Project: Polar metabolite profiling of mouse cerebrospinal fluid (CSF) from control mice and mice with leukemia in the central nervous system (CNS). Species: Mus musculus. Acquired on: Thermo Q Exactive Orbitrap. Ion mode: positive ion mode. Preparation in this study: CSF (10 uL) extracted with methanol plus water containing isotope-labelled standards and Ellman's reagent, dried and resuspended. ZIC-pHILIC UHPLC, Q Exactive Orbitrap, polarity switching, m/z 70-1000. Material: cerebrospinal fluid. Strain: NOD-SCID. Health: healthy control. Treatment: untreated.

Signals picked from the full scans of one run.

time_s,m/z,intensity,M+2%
105,599.388,1.2e6,-
105,830.508,1.2e6,-
105,576.409,1.0e6,-
105,682.435,1.0e6,-
105,652.426,9.8e5,-
105,620.435,9.0e5,-
105,664.462,8.8e5,-
105,312.229,8.1e5,-
105,600.467,7.8e5,-
105,362.758,7.8e5,-
105,708.486,7.7e5,-
105,638.409,7.7e5,-
105,465.248,7.3e5,-
105,752.514,6.0e5,-
105,874.534,5.8e5,-
105,608.401,5.8e5,-
105,393.258,4.4e5,-
105,514.297,4.1e5,-
105,394.351,4.0e5,-
106,742.456,2.8e6,29
106,380.191,2.7e6,-
106,416.266,2.5e6,-
106,624.394,2.4e6,-
106,504.319,2.4e6,-
106,786.482,2.2e6,27
106,424.362,2.1e6,-
106,336.310,2.0e6,-
106,380.336,1.9e6,-
106,354.284,1.3e6,-
106,340.260,1.2e6,-
106,498.099,1.1e6,-
106,319.283,1.0e6,-
106,465.342,9.9e5,-
106,443.204,8.8e5,-
106,532.382,8.0e5,-
106,726.461,7.0e5,-
106,530.071,6.7e5,-
106,711.441,5.6e5,-
106,612.393,5.5e5,-
106,806.509,4.9e5,-
106,461.325,4.0e5,-
108,718.456,2.5e6,-
108,486.265,2.5e6,-
108,580.368,1.3e6,-
108,762.482,1.3e6,-
108,458.233,9.5e5,-
108,564.242,9.4e5,-
108,686.425,9.0e5,-
108,485.268,6.6e5,-
108,363.309,6.6e5,-
108,470.331,6.5e5,-
108,441.207,6.3e5,-
108,536.342,6.2e5,-
108,594.383,5.9e5,-
108,211.109,4.8e5,-
108,598.378,4.2e5,-
108,440.357,3.7e5,-
109,870.993,2.9e6,26
109,585.374,2.7e6,-
109,610.378,2.6e6,-
109,416.227,2.4e6,-
109,105.033,2.2e6,-
109,462.966,1.5e6,-
109,478.963,1.5e6,-
109,566.352,1.5e6,-
109,700.443,1.1e6,-
109,768.536,9.2e5,-
109,429.190,9.0e5,-
109,574.378,7.9e5,-
109,327.007,7.9e5,-
109,526.357,6.8e5,-
109,473.264,6.6e5,-
109,400.305,5.7e5,-
109,366.320,5.6e5,-
109,98.984,5.6e5,-
109,568.367,5.4e5,-
109,522.326,4.9e5,-
109,536.211,4.4e5,-
111,119.085,3.0e6,-
111,860.518,2.3e6,23
111,660.415,2.0e6,-
111,299.161,1.9e6,-
111,343.187,1.8e6,-
111,281.137,1.5e6,-
111,330.263,1.3e6,-
111,474.248,1.3e6,-
111,275.112,1.2e6,-
111,530.353,1.1e6,-
111,704.440,1.1e6,-
111,442.336,1.0e6,-
111,297.184,1.0e6,-
111,426.305,1.0e6,-
111,412.290,9.7e5,-
111,352.305,9.4e5,-
111,376.233,8.9e5,-
111,344.242,8.7e5,-
111,307.226,8.7e5,-
111,135.080,8.4e5,-
111,642.403,8.0e5,-
111,398.253,7.9e5,-
111,822.503,7.6e5,-
111,322.294,7.5e5,-
111,329.210,6.5e5,-
111,321.241,5.9e5,-
111,748.467,5.9e5,-
111,392.253,5.6e5,-
111,352.284,5.4e5,-
113,366.248,3.0e6,-
113,616.388,2.7e6,-
113,288.252,2.0e6,-
113,199.133,1.8e6,-
113,319.226,1.8e6,-
113,382.294,1.3e6,-
113,323.221,1.3e6,-
113,367.268,1.2e6,-
113,448.232,1.2e6,-
113,287.200,1.2e6,-
113,271.168,1.1e6,-
113,398.274,1.1e6,-
113,454.264,9.7e5,-
113,354.263,9.5e5,-
113,358.294,9.5e5,-
113,542.317,9.4e5,-
113,291.194,8.7e5,-
113,299.200,8.7e5,-
113,308.279,8.5e5,-
113,303.195,8.5e5,-
113,368.242,8.5e5,-
113,328.211,8.5e5,-
113,291.252,8.1e5,-
113,354.247,7.9e5,-
113,382.279,7.7e5,-
113,368.263,7.6e5,-
113,297.241,7.0e5,-
113,277.216,6.8e5,-
113,380.278,6.5e5,-
113,394.242,6.2e5,-
113,526.321,6.0e5,-
113,355.224,5.4e5,-
114,356.242,2.8e6,-
114,384.295,2.6e6,-
114,396.258,2.5e6,-
114,560.362,2.0e6,-
114,335.220,1.9e6,-
114,368.279,1.9e6,-
114,311.221,1.9e6,-
114,476.263,1.8e6,-
114,305.210,1.7e6,-
114,302.195,1.5e6,-
114,386.253,1.4e6,-
114,352.232,1.4e6,-
114,384.274,1.4e6,-
114,374.289,1.4e6,-
114,340.247,1.3e6,-
114,159.065,1.3e6,-
114,295.226,1.3e6,-
114,358.258,1.1e6,-
114,191.164,1.1e6,-
114,309.205,1.1e6,-
114,313.179,1.1e6,-
114,301.179,1.1e6,-
114,438.305,1.0e6,-
114,370.258,1.0e6,-
114,410.238,1.0e6,-
114,414.284,1.0e6,-
114,295.189,1.0e6,-
114,446.216,9.9e5,-
114,256.263,9.8e5,-
114,430.279,9.8e5,-
114,171.138,9.7e5,-
114,372.273,9.5e5,-
114,446.274,9.2e5,-
114,904.544,9.2e5,-
114,285.184,9.0e5,-
114,442.300,9.0e5,-
114,185.117,8.8e5,-
114,416.299,8.8e5,-
114,283.168,8.8e5,-
114,322.221,8.7e5,-
114,400.268,8.7e5,-
114,346.258,8.7e5,-
114,401.260,8.6e5,-
114,270.242,8.4e5,-
114,342.226,8.4e5,-
114,321.205,7.9e5,-
114,720.436,7.9e5,-
114,372.238,7.8e5,-
114,890.528,7.6e5,-
114,396.273,7.4e5,-
114,331.211,7.0e5,-
114,588.384,6.9e5,-
114,300.180,6.8e5,-
114,326.253,6.5e5,-
114,265.179,6.2e5,-
114,350.232,5.8e5,-
114,267.195,5.4e5,-
114,340.211,4.8e5,-
114,325.179,4.8e5,-
116,802.477,2.9e6,-
116,309.226,2.9e6,-
